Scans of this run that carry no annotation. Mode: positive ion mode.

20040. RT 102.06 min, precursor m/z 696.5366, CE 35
294.9473,127
353.3408,197
403.2670,116
423.5112,197
471.4297,118
475.4226,162
505.4885,125
530.5049,198
531.4584,136
545.5518,213
595.7899,141
599.2873,141
607.3225,140
612.9567,912
613.6909,146
625.5253,192
626.5859,182
627.4612,261
630.6627,397
631.4379,444
645.4377,999
647.4066,188
649.4290,197
653.6091,134
663.6624,334
679.5959,837
680.5490,638
681.4700,706

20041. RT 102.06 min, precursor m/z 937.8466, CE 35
355.2804,21
373.2026,46
390.7318,21
417.2585,28
429.5224,25
431.2982,61
449.0746,14
598.6154,17
625.5498,999
642.2892,127
643.1038,238
644.0396,21
653.7713,12
665.2985,16
666.1274,26
807.6859,13
823.6955,18
863.9822,101
906.0250,16

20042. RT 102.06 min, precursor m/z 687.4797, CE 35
318.7590,109
334.3901,56
335.3285,581
336.2389,84
351.3001,117
373.2620,116
375.3545,309
391.2889,938
392.4361,118
513.5690,57
547.4176,429
559.4833,188
561.5390,176
573.4318,153
574.4569,57
575.5114,660
576.6744,147
577.5620,999
587.5052,345
588.4809,65
603.4740,85
617.3167,79
627.5324,70
630.5358,192
631.5360,65
668.6729,569
669.5139,902
670.6109,143

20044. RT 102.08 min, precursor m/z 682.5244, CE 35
317.1508,62
331.1624,37
333.3420,313
353.4033,42
389.3947,55
409.1534,48
430.5118,212
483.5634,54
506.5273,38
551.5410,58
585.3860,48
595.4499,78
597.5751,999
601.7378,36
608.3812,60
611.5878,45
613.4385,96
614.7314,51
615.4289,36
629.4707,73
633.1583,43
646.1464,103
647.1835,75
651.4042,169
652.1304,63
663.4551,176
664.6573,244
665.4570,61

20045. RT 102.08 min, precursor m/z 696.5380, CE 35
333.3914,49
353.1791,49
367.2698,61
465.4724,31
471.4272,81
475.4368,33
489.4759,220
509.4304,58
511.6537,59
515.4967,38
528.7872,60
529.5700,396
543.7493,51
547.3718,98
557.5235,34
593.6050,45
610.6891,159
611.5971,544
629.0692,556
629.7532,999
643.3471,133
646.4366,66
647.4968,147
661.5601,106
664.4308,38
665.6003,37
677.9769,101
678.6498,82

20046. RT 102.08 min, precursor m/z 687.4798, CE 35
311.3428,71
317.1802,70
333.4119,70
335.2321,791
351.3483,106
374.4606,48
375.4368,267
391.2664,979
477.1799,93
529.2858,56
547.4909,386
559.4829,264
561.5504,184
563.2783,52
573.4189,167
575.4449,442
577.5757,972
578.5919,77
587.5093,277
600.4376,56
603.4223,59
611.4733,56
615.7257,52
630.5129,114
631.5094,65
643.7996,87
668.7030,402
669.6637,999

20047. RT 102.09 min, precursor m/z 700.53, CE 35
212.1406,160
260.2292,174
293.2371,129
349.3670,440
365.1597,241
388.4242,144
390.2612,193
405.0702,408
454.2275,123
539.8207,178
571.4485,189
575.4460,343
596.9174,204
600.3349,169
602.5203,185
614.7478,265
615.5651,208
629.6003,253
632.0519,135
633.3300,326
645.4947,124
656.4737,175
664.4924,278
665.5271,376
668.8264,138
681.5670,350
682.5103,812
683.5154,999

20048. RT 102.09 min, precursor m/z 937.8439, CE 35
373.2010,38
417.3354,13
429.3391,23
581.3188,12
625.5211,999
628.6310,10
642.7524,130
643.4894,77
665.6680,27
863.9087,76
896.7657,12
919.9059,22
920.7133,12

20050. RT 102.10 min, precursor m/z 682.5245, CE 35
239.2416,61
254.9848,179
331.3947,115
333.2531,429
389.4232,360
413.3459,146
464.3280,71
507.5165,68
517.2166,142
531.6879,64
559.5939,125
567.6405,81
585.4636,99
595.5812,108
597.5972,999
611.2596,80
615.4806,201
619.6132,70
622.7471,76
623.6249,75
632.3821,126
633.5063,133
637.0471,89
638.8637,78
647.4599,110
663.4695,264
664.6011,310
665.9980,177

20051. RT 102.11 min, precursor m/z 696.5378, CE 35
253.2344,80
265.1819,128
279.0861,61
335.1793,136
351.2748,131
443.3273,73
489.2725,212
511.4343,96
515.4734,68
519.6136,108
529.5373,89
531.0775,59
537.1169,90
547.8968,84
555.7183,94
582.2918,62
593.6219,115
601.3452,80
611.3929,847
611.9958,108
629.6906,999
643.5413,80
647.2324,341
648.6863,83
661.6721,60
665.2759,122
673.9616,186
678.1380,90

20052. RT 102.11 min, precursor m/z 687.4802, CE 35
319.2971,159
335.2701,759
375.2812,363
389.3530,68
391.4224,839
531.7481,39
547.4836,352
548.5683,57
557.5936,35
558.4402,37
559.4432,98
560.7651,65
561.6504,116
562.6814,40
573.5132,187
575.5266,457
577.0034,80
577.6070,999
578.5085,53
587.5590,155
588.3632,104
616.6767,39
617.7997,40
637.7774,46
643.5795,44
668.3783,117
669.3735,832
670.7136,116

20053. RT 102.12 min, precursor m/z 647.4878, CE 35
216.9452,20
315.3764,20
351.2788,68
353.1592,55
431.5013,19
435.2363,19
458.6810,23
465.0628,19
475.3210,21
489.2649,32
491.6938,33
501.4332,20
513.8047,35
515.4780,17
517.4422,22
527.5217,24
531.3680,102
545.3847,24
547.1831,19
560.5062,22
575.2972,18
593.7574,33
601.0743,17
603.7593,22
610.8965,38
611.5884,184
629.4962,999
637.8191,20

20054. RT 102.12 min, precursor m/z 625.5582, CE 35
277.3314,54
281.8051,46
343.0767,47
351.3805,253
369.2020,437
371.3261,62
373.1922,440
389.3986,67
391.0963,45
485.8320,46
491.3435,47
509.4979,127
511.7130,54
532.8348,75
537.7180,60
543.2669,68
551.4986,999
552.1947,145
566.7664,140
568.9743,291
576.3185,136
583.1290,44
589.4396,147
590.8905,63
597.5576,51
606.4896,82
607.5685,563
608.4668,140

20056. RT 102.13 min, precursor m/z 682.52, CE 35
331.2235,123
360.8882,114
373.2144,285
381.0600,279
385.1129,74
390.4092,100
408.8995,88
430.5063,237
491.4235,119
500.2679,187
508.7225,81
515.3680,125
517.4230,72
543.1258,165
559.5544,93
561.2218,74
566.8747,95
578.4946,93
597.5350,999
607.3857,91
615.5474,471
621.2181,104
632.9958,171
636.6227,99
647.3755,71
651.1120,71
664.3517,706
665.2164,121

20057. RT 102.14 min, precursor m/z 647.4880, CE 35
219.2557,16
261.1953,18
277.2740,23
295.1842,23
351.2900,54
365.2899,17
367.3337,49
435.3643,16
439.4554,19
447.2911,16
457.4847,31
499.4891,22
515.9088,19
517.5015,19
523.5816,21
531.4678,23
545.4408,31
547.3323,17
559.4498,17
571.5170,16
573.5787,28
580.1946,19
589.6517,34
601.5444,123
611.5650,240
629.0351,218
629.6496,999
631.4846,17

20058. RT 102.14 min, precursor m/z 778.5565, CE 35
265.0122,56
274.1279,30
445.1991,57
447.1133,59
449.5294,28
467.4012,29
482.5020,23
491.3550,53
519.5994,23
522.3272,46
561.7927,35
569.3957,25
580.6630,90
611.4524,84
629.5817,24
637.5389,31
664.5486,37
665.6731,29
675.6854,29
704.4532,37
718.1480,43
720.6567,60
725.7923,29
735.3238,71
742.2556,136
742.9478,31
746.6622,62
760.3019,999

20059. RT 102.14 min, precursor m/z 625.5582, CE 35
281.3220,63
311.1584,194
341.3110,73
351.3346,232
355.3021,83
369.2285,387
370.4056,54
373.2864,999
391.1451,247
414.4220,94
473.7343,52
475.4774,47
487.5721,50
513.3411,59
515.5397,116
527.6023,55
533.5466,144
548.4576,66
551.5939,946
553.2715,79
562.8571,58
564.8196,64
569.0903,533
575.5358,61
588.2346,51
593.6920,80
607.4976,602
608.4546,81

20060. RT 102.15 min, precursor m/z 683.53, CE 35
255.0762,502
317.1870,184
331.2145,72
332.7515,139
333.3874,277
373.1127,102
389.3116,287
390.3788,46
431.6998,149
447.3049,44
451.3712,46
472.7319,41
511.4866,45
545.5155,61
570.9518,88
571.6176,60
573.4495,69
585.6379,89
595.5989,68
597.4934,999
598.6438,115
615.4997,88
619.5241,67
627.6546,60
629.5627,41
647.4709,108
664.8557,218
665.6238,356

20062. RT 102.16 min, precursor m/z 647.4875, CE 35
259.1711,11
277.1578,11
279.3158,23
321.3386,13
335.2966,11
349.3417,17
351.4271,28
353.2175,43
385.4531,20
491.3179,14
503.6857,11
513.5419,19
515.4945,27
519.6082,27
531.4740,47
533.7609,17
547.5291,18
573.2364,23
593.6968,12
601.5555,27
611.4619,95
629.5431,999
644.5931,14

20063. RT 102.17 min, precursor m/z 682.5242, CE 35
255.1218,620
259.3117,92
315.1041,72
317.3748,118
333.3503,387
335.3758,214
373.3760,357
387.4400,124
389.3580,878
430.5283,416
459.5597,76
486.5019,81
489.4180,133
523.4794,100
541.5385,64
551.3066,73
557.4539,77
560.6369,82
583.4938,232
584.6646,112
585.4377,78
595.3633,451
597.6237,995
598.6058,430
599.6960,75
601.5712,160
623.3668,81
665.3841,999

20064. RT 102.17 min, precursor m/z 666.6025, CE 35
335.2018,55
370.3647,52
422.8210,53
431.1141,55
460.5028,68
468.3622,118
498.3782,135
515.2562,52
517.4424,71
518.2014,81
525.3313,57
534.4859,75
566.3539,64
590.5019,54
597.6625,51
598.3620,68
599.6834,60
600.6415,95
603.5764,78
607.2151,61
611.6242,66
617.2529,107
620.3589,54
623.3206,57
630.5308,135
635.5921,84
648.4935,999
649.5323,207

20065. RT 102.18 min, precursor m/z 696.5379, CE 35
242.2754,34
351.2180,33
352.2018,28
353.3668,35
385.4307,27
472.4848,29
489.4567,157
490.4985,163
505.7033,36
515.4315,49
529.6920,96
530.5002,86
575.6276,40
592.8961,34
594.2921,55
601.5642,34
609.4286,51
611.4965,186
612.5464,488
626.3636,36
629.4782,452
630.6240,999
647.3929,110
648.2796,103
662.5893,42
678.4594,97
679.6400,171
680.5059,110

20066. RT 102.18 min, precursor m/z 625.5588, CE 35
197.2353,21
221.2215,26
341.0621,22
351.2628,89
369.2886,139
371.2319,89
373.3793,999
389.2339,34
391.1370,183
414.2566,50
435.4099,21
445.4243,22
499.5683,27
505.9955,34
515.5967,26
537.3007,24
545.4090,22
551.5543,718
562.1771,22
568.7471,86
569.3885,180
575.4208,29
576.3369,33
578.2148,22
589.3249,86
606.6892,90
607.5479,182
622.8200,20

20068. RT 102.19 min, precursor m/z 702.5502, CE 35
350.3416,314
351.3723,579
367.3892,548
389.2108,351
390.2809,165
406.7762,462
423.3188,380
449.1384,161
527.5269,189
531.6156,248
545.7179,182
549.4280,216
559.5002,563
561.4952,668
571.4577,539
573.5732,485
575.4728,717
576.5231,526
589.6130,158
591.3770,204
603.0436,279
603.7574,226
634.8054,181
645.4796,192
649.3835,369
683.9141,999
684.7798,377
685.5466,543

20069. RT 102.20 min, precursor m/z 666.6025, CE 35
326.8223,216
363.9663,128
374.2388,261
390.3252,172
443.2861,216
457.3461,329
464.3864,357
470.3771,137
498.6926,161
530.6064,128
568.7020,167
575.7172,152
578.1218,369
585.7627,205
590.3760,149
591.4987,120
597.5266,384
601.3251,114
602.4828,314
612.6089,212
614.0145,617
617.9099,189
625.4319,272
630.5314,528
631.6361,530
635.5107,175
648.2610,949
649.2612,999

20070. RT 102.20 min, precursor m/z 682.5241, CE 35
255.0791,203
317.2783,155
323.2477,141
333.2899,429
389.1986,811
390.2095,91
419.4107,94
430.5202,306
431.4899,200
532.6606,205
557.4706,128
572.5551,92
584.6663,196
586.5271,99
595.5775,190
597.4518,973
598.2502,135
601.4645,91
611.3668,87
626.2692,109
629.3757,118
630.7607,103
634.2526,90
639.3246,84
647.6132,291
648.3703,116
649.8450,87
665.5032,999

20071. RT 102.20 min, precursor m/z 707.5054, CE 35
321.2215,51
335.3546,29
353.3013,999
354.3563,194
370.3813,27
377.4235,76
391.3643,32
392.3928,29
409.3682,913
410.3923,130
411.4257,41
549.4953,204
578.6625,35
580.5212,27
588.7115,57
592.5798,27
593.4302,35
600.5662,32
605.6711,29
607.3476,267
608.5065,63
621.3774,34
625.5590,64
643.3679,29
657.1746,42
671.3947,69
688.5750,99
689.6144,301

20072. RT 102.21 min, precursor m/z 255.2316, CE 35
110.9934,16
115.0542,21
124.8581,14
135.1557,11
143.0609,20
153.1290,16
156.9960,27
163.1895,14
167.0453,11
171.1153,52
185.0556,71
199.1269,52
213.2142,15
219.2580,177
237.2154,999

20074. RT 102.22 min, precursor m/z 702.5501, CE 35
335.3508,457
349.2355,909
351.3335,859
352.1589,445
404.9886,489
407.4711,386
423.3254,448
531.0423,245
545.7022,235
549.5359,281
559.5115,302
571.3083,385
575.6465,999
576.4716,507
589.6481,263
603.5318,708
628.1673,300
631.5142,310
647.6552,378
649.2778,592
653.2750,469
665.8660,246
666.7011,270
673.5829,252
675.7134,251
683.7370,999
684.5926,873
685.4980,623

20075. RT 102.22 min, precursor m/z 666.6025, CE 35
283.3188,141
312.9590,81
317.1529,93
356.3822,85
370.2974,74
371.3571,92
372.3790,79
373.3564,202
401.3369,88
475.5455,81
492.5900,151
536.4030,80
549.1808,100
554.6128,114
569.5723,117
576.9482,133
597.5126,381
598.8968,139
613.6745,91
617.3094,93
620.6110,142
630.4554,432
631.5519,101
635.7625,103
636.6874,93
648.5018,999
649.3868,347
650.5343,76

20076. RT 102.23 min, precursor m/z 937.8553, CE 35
277.1437,20
414.3329,53
417.1843,219
429.3663,54
431.1628,45
485.0402,10
625.4782,999
626.1837,30
643.1531,157
655.3043,11
683.6380,22
685.7098,64
805.8395,49
845.7296,20
864.0814,94
869.1290,62
889.7731,11
892.9975,24
895.5430,20

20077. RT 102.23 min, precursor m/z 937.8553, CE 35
371.3566,30
373.2837,60
374.3018,23
417.0635,336
418.1518,161
429.1952,29
430.3962,96
431.1224,155
432.3089,61
433.4532,31
435.1422,80
449.2634,36
588.6647,27
608.6161,20
621.3853,26
625.4903,744
626.5540,999
642.9005,123
643.7530,273
666.3068,68
667.0482,31
669.1534,38
685.6343,83
686.6988,89
710.3698,33
849.8648,34
864.6649,121
920.7164,58

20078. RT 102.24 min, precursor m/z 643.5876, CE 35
271.3342,50
329.1252,43
347.2277,49
349.3128,41
351.3792,28
363.3817,26
377.2986,28
397.3841,27
417.3480,33
435.0422,31
443.3587,28
449.3078,33
461.1011,26
463.5096,49
471.4611,41
501.6530,25
515.4618,53
527.4512,87
533.7795,29
551.5695,61
567.2411,38
567.9264,32
573.4688,25
581.7186,33
594.3162,63
607.5566,96
625.4788,999
626.5648,59

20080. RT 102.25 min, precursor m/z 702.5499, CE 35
349.3929,751
350.3657,180
365.3525,177
367.3789,342
391.4263,251
405.2734,347
407.4051,218
431.0267,204
433.2583,135
501.3748,271
545.3857,159
559.3008,326
571.4757,298
572.5523,271
573.5142,190
575.6339,750
576.5047,210
577.4954,251
603.5920,365
631.5361,141
645.6956,156
647.5901,270
653.6060,166
657.7411,145
666.5217,224
683.5296,999
684.6128,756
685.5580,480

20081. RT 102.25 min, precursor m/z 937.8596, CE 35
373.1445,95
415.0967,61
417.0923,315
429.4216,16
431.2469,116
433.2314,22
435.2313,18
438.4055,22
449.0309,36
457.8850,38
551.1089,36
625.5213,999
642.8145,198
643.5439,20
665.8312,91
669.2804,23
684.4150,18
685.6881,62
797.6409,13
864.0334,89
891.5465,15
919.2308,32

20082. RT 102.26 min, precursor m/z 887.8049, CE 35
341.1547,70
371.2722,47
373.3905,999
374.4244,66
389.2075,41
391.2684,159
413.4410,38
488.3374,64
556.7091,37
566.4730,68
575.7341,43
607.1703,77
625.6175,342
626.5373,143
635.7221,39
642.5619,98
665.7833,68
679.8403,37
681.1378,95
715.6151,128
734.8430,59
789.9037,200
816.8898,57
828.6232,51
852.2614,77
856.3744,132
869.7969,81
870.7355,204

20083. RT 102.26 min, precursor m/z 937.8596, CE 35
373.2626,57
374.3779,49
417.1466,487
418.2173,101
429.2484,52
430.6762,37
431.3558,161
432.2821,166
433.0986,26
435.1523,40
458.3401,39
549.8716,24
625.4694,999
626.5877,556
642.9105,298
644.0034,143
665.4752,27
667.2425,48
669.1337,44
670.5690,33
684.4695,23
685.5881,160
686.6819,63
700.8914,18
863.9019,98
865.0054,162
919.9794,19
921.6473,30

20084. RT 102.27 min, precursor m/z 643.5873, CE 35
241.0591,61
275.3242,48
293.3181,50
351.2800,49
379.1580,32
381.3657,51
383.4713,39
387.2213,32
422.3607,38
451.2563,35
471.5092,39
485.5780,48
491.5975,59
499.5078,53
527.3994,71
529.3407,62
545.3984,44
556.4448,44
557.3173,34
564.1230,59
569.4285,94
583.5765,38
585.4016,59
597.4032,45
598.7682,38
614.5875,35
625.4510,999
626.3650,94

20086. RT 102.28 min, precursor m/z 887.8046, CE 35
257.3135,19
309.1191,40
355.0776,71
373.3019,999
374.0701,289
391.0624,168
391.8071,166
392.4071,218
411.4503,43
414.0501,104
485.5061,44
524.8084,56
551.9277,106
563.0502,50
625.5862,918
626.5187,85
635.6322,142
642.8410,110
644.3951,96
645.3123,26
659.6209,34
679.7618,215
693.5765,40
750.7630,134
869.7318,80

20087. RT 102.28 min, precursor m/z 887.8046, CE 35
326.3672,24
333.1827,95
371.3262,177
373.3027,999
374.3724,410
375.1038,37
389.2390,73
390.8121,283
392.3951,145
413.8957,162
453.3012,47
547.8613,29
603.3072,73
608.0056,47
623.6119,39
625.6542,841
626.6597,247
627.5883,91
641.9415,65
642.8882,93
643.9739,153
679.8589,49
681.1157,38
693.4808,35
721.5555,46
801.6546,93
803.9856,20
832.0629,29

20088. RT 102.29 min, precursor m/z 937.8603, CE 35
317.2351,52
373.2245,121
417.1612,999
418.2917,157
430.4661,131
431.2355,508
432.1871,62
435.8123,39
447.2957,69
448.8677,115
450.4460,24
474.1374,44
527.3434,42
625.5163,852
626.5391,964
642.8099,316
643.9607,153
665.9901,47
683.4225,47
685.5231,236
686.6728,101
687.7304,25
709.8411,47
725.6300,21
839.2767,30
863.6316,56
865.1461,21
923.3985,22

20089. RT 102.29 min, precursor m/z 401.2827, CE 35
162.0482,21
163.9563,11
255.2430,63
281.2597,34
296.2239,12
298.3087,664
309.2499,51
350.1929,11
384.2472,999

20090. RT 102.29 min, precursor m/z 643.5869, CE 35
293.2421,40
349.2245,65
359.4422,31
391.1270,46
408.6741,38
428.9609,31
431.5225,40
468.4639,61
501.4266,43
507.7723,64
518.5367,34
526.5601,31
527.6017,91
529.6145,49
540.9521,38
544.2280,49
545.3243,40
551.2349,110
557.4731,40
558.2960,34
569.5989,57
585.5643,100
589.5600,47
607.4255,104
615.5173,34
624.7123,142
625.5163,999
639.7055,64

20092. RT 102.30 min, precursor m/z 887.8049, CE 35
292.7765,43
355.3521,29
371.0538,80
372.0088,65
373.2151,999
389.2195,327
391.3497,221
407.2018,20
414.0952,37
625.3734,603
626.7755,180
634.6448,162
643.3250,98
644.3253,119
679.8070,101
687.6417,34
693.8026,161
773.9719,48
832.0244,65
841.3558,28
852.5605,84
870.6426,47

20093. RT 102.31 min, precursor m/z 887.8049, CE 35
371.2549,80
373.2291,999
374.3164,129
375.1404,62
391.2952,195
415.1857,35
559.6160,98
569.6953,17
625.6045,719
626.5295,187
627.5266,65
637.5315,25
643.0582,41
644.1573,97
665.5698,40
679.6851,18
758.4031,16
803.5258,60
828.8464,20
869.6620,40
870.9270,187

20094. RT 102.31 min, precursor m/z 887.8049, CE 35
302.2348,109
355.0609,117
372.0016,212
373.2939,999
374.2903,936
391.3972,211
392.0653,208
406.8326,193
407.9196,67
414.8486,104
441.2571,120
501.5325,75
539.5344,163
581.5447,188
609.8063,159
625.5258,198
626.4898,681
627.6623,295
635.0135,182
636.5548,212
642.3879,124
643.7507,131
647.6204,130
721.8541,71
737.7682,158
777.8616,64
829.7505,200
836.6375,143

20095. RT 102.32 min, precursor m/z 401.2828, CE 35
151.0639,12
161.9445,14
163.9537,19
255.3199,69
281.2665,36
298.2738,686
309.2940,66
384.2907,999

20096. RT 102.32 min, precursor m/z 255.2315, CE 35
125.0073,12
129.0492,13
142.9708,22
156.9953,40
171.0930,76
185.0544,73
194.9026,10
199.0658,57
213.0023,19
219.1671,237
237.1475,999

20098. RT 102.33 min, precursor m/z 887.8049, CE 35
291.2105,15
342.9055,67
353.3058,54
371.4316,87
373.3202,999
374.4079,229
390.8382,238
391.7134,98
625.5590,570
626.6934,216
635.6553,74
636.6841,38
643.4545,114
644.2742,51
785.2330,22
790.7592,24
830.7891,68
872.0190,12

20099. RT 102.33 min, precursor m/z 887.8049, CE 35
275.1039,53
373.3507,999
374.2936,976
375.1646,184
392.0010,117
393.2823,30
409.2781,239
413.8770,42
415.1721,113
449.4091,29
609.3463,36
625.4739,125
626.5855,163
627.7661,274
628.5998,85
636.3842,130
637.8519,49
643.0036,58
644.0958,58
644.8777,88
681.4891,176
759.3817,286
854.3310,230
872.0932,77
873.0926,118

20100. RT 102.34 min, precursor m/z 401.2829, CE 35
150.9516,11
162.0098,33
164.0347,20
281.3074,44
298.2958,640
309.2728,43
338.3063,11
384.2271,999

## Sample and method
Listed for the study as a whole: food metagenome, blank sample
MS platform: LTQ-FT (Thermo Fisher Scientific)
Run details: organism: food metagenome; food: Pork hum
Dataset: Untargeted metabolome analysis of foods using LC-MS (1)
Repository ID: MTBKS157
